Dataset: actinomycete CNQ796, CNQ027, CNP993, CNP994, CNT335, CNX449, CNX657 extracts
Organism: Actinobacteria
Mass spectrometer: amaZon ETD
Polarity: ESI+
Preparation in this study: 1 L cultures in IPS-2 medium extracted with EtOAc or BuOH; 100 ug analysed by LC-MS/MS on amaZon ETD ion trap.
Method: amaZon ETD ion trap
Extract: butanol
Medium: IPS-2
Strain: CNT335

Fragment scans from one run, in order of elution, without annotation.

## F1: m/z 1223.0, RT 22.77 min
OTHER PEAKS (0-15%):
716.1	878.0	1041.1	1153.4	1160.9
MAIN PEAKS (15-100%):
1040.1	1222.9	1223.2

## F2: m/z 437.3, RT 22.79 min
OTHER PEAKS (0-15%):
300.8	316.9	323.4	324.4	339.2	363.2	377.2	382.3	383.4	418.9	419.3	419.8	421.5	426.6
MAIN PEAKS (15-100%):
299.3	300.4	303.2	304.1	357.4	395.4	421.3	423.6

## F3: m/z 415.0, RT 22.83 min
OTHER PEAKS (0-15%):
355.4	373.5	399.2
MAIN PEAKS (15-100%):
119.5	247.3	277.2	279.2	295.2	305.9	312.4	342.4	352.3	354.5	356.4	382.6	395.4	395.7	396.3	397.3	397.6	398.3	398.6

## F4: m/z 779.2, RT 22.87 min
MAIN PEAKS (15-100%):
294.9	453.2	491.5	536.4	662.5	666.7	680.0	684.8	702.6	721.5	723.9	741.3	744.6	745.9	748.3	754.9	758.7	759.4	759.7	761.3	762.5	771.1

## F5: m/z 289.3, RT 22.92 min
OTHER PEAKS (0-15%):
176.1	177.2	178.2	222.9	226.2	227.1	233.4	237.3	246.8	251.1	258.4	263.1	264.3	264.8	265.2	270.3	271.1	280.1
MAIN PEAKS (15-100%):
233.2	234.3	272.3	279.2

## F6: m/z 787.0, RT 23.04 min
MAIN PEAKS (15-100%):
597.1	599.5	627.1	654.8	670.6	690.5	697.6	705.1	707.2	713.9	732.9	748.8	750.7	754.8	760.6	767.4	768.5	769.5	774.5	776.4	778.0	780.0

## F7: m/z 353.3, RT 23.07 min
OTHER PEAKS (0-15%):
276.0	310.3	311.0	320.6	329.7	330.9	331.3	331.7	332.7	333.3	334.4	335.2
MAIN PEAKS (15-100%):
329.4	330.4

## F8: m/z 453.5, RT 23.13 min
OTHER PEAKS (0-15%):
299.4	300.4	434.2	435.5	436.5	437.3
MAIN PEAKS (15-100%):
435.3	436.3

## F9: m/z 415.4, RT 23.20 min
OTHER PEAKS (0-15%):
260.1	281.1	326.2	339.3	352.4	371.3	409.3
MAIN PEAKS (15-100%):
119.5	133.5	277.3	295.2	312.4	325.0	342.4	354.4	356.5	396.4	397.3	397.5	398.3	399.2	407.5

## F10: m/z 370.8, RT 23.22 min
MAIN PEAKS (15-100%):
255.0	268.3	310.4	311.3	315.9	319.2	325.8	327.2	327.8	333.2	334.0	335.0	336.2	350.3	351.3	352.2	352.6	353.1	354.1	355.0	361.7	363.1

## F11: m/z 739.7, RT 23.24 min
MAIN PEAKS (15-100%):
398.4	528.3	540.7	546.3	547.7	548.3	554.8	555.2	625.4	628.2	661.5	664.9	704.4	705.0	714.0	719.3	720.0	721.9	728.6	729.7	731.0	737.6

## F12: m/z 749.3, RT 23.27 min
MAIN PEAKS (15-100%):
437.2	498.6	515.3	537.6	547.8	548.8	555.9	587.0	589.2	608.9	673.3	679.6	682.8	683.0	685.6	691.9	727.2	729.4	730.4	738.0	738.5	749.5

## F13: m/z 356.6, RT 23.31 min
MAIN PEAKS (15-100%):
121.5	235.0	269.0	273.1	289.0	292.1	309.4	311.3	314.0	315.8	331.3	332.1	338.3	339.3	340.0	346.1	347.3	348.0	348.6	349.1	354.5	356.2

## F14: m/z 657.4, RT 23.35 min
MAIN PEAKS (15-100%):
233.2	291.3	338.5	407.4	410.1	425.3	430.9	540.5	562.9	569.6	579.4	583.6	594.2	598.9	599.9	601.6	602.1	620.6	623.4	637.8	638.9	646.8

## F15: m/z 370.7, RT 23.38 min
MAIN PEAKS (15-100%):
177.3	239.6	268.4	288.0	310.3	311.3	312.4	313.0	319.3	327.4	333.4	334.0	335.2	349.2	351.2	352.4	353.3	354.4	355.1	360.1	364.5	370.6

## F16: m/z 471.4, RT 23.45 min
OTHER PEAKS (0-15%):
299.6	300.3	360.4	409.3	426.2	429.4	436.5	439.4	451.6	452.5	453.6	454.3	454.5	455.3	462.0
MAIN PEAKS (15-100%):
299.3	435.3	435.5	436.3	453.3

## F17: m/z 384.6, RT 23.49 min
MAIN PEAKS (15-100%):
121.6	295.9	298.2	323.0	338.4	339.4	340.5	346.3	346.8	348.3	349.2	352.6	356.1	365.3	365.7	366.3	366.8	367.4	368.5	374.3	376.5	382.5

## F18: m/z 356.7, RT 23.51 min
MAIN PEAKS (15-100%):
136.5	234.7	236.3	265.3	272.9	274.9	289.1	298.1	311.4	320.3	320.8	324.8	332.3	337.2	338.3	339.3	345.6	346.8	347.6	349.8	355.1	356.9

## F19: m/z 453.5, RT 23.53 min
OTHER PEAKS (0-15%):
299.4	300.3	319.1	436.5	437.2
MAIN PEAKS (15-100%):
435.3	435.5	436.2

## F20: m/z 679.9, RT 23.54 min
OTHER PEAKS (0-15%):
437.3	487.3	507.6	513.3	539.6	545.4	561.4	596.5	623.4	642.9	643.7	660.2	661.3	662.4
MAIN PEAKS (15-100%):
506.6	537.5	537.8	538.6	621.4	647.6	670.6	679.7

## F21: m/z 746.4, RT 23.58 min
MAIN PEAKS (15-100%):
512.5	537.6	547.7	554.8	561.5	588.9	603.7	657.6	662.4	663.4	666.7	678.7	686.8	701.4	709.3	726.9	727.8	728.5	729.6	730.0	730.7	736.4

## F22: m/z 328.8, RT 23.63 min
MAIN PEAKS (15-100%):
113.4	175.9	227.2	233.3	256.3	259.2	265.4	269.1	289.3	293.2	293.8	296.0	309.3	310.5	310.7	311.4	312.1	313.3	319.9	320.2	321.1	322.3

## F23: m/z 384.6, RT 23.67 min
MAIN PEAKS (15-100%):
121.6	135.6	157.1	228.9	287.0	310.3	324.4	327.2	338.6	339.4	340.8	351.4	352.4	365.3	366.7	367.4	368.4	369.5	374.8	375.6	376.3	382.4

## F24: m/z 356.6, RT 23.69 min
MAIN PEAKS (15-100%):
121.4	135.5	208.3	234.8	289.2	300.3	308.9	311.4	314.0	324.9	327.2	331.6	332.4	333.0	333.4	337.1	337.5	338.3	339.0	339.4	345.9	347.4

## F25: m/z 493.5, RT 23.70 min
OTHER PEAKS (0-15%):
177.2	195.4	339.3	364.5	381.2	401.5	402.2	419.3	422.5	437.3	449.2	461.8	465.3	475.6	485.3
MAIN PEAKS (15-100%):
195.1	299.3	401.2	475.3	476.2	477.4	479.5

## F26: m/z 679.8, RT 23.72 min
OTHER PEAKS (0-15%):
429.3	487.2	503.5	504.3	506.6	537.8	538.5	545.4	561.4	603.4	621.5	623.5	624.9	638.9	644.6	661.3	662.4	663.5	667.1	679.8
MAIN PEAKS (15-100%):
537.5	679.5

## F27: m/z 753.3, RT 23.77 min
OTHER PEAKS (0-15%):
477.0	521.3	546.3	674.2	675.5	697.4	713.6	722.4	733.3	740.9	743.1	744.0	745.4
MAIN PEAKS (15-100%):
398.4	437.3	554.8	555.3	621.4	672.5	735.6	744.5	745.0

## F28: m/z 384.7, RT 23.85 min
MAIN PEAKS (15-100%):
121.5	135.5	149.5	163.5	214.9	247.5	279.9	287.0	296.8	298.5	323.3	339.2	340.0	350.3	352.4	364.4	365.3	366.3	368.2	369.3	376.9	382.3

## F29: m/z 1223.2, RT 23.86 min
OTHER PEAKS (0-15%):
716.0	858.0	878.1	879.2	1040.4	1041.1	1176.4	1200.0
MAIN PEAKS (15-100%):
1040.2	1222.9	1223.2

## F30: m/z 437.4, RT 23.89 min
OTHER PEAKS (0-15%):
303.5	358.3	365.0	377.2	378.2	383.3	398.0	401.2	405.9	415.8	418.1	419.2	420.3	426.3	428.9
MAIN PEAKS (15-100%):
299.3	300.3	303.2	304.1	357.4	413.4	421.3
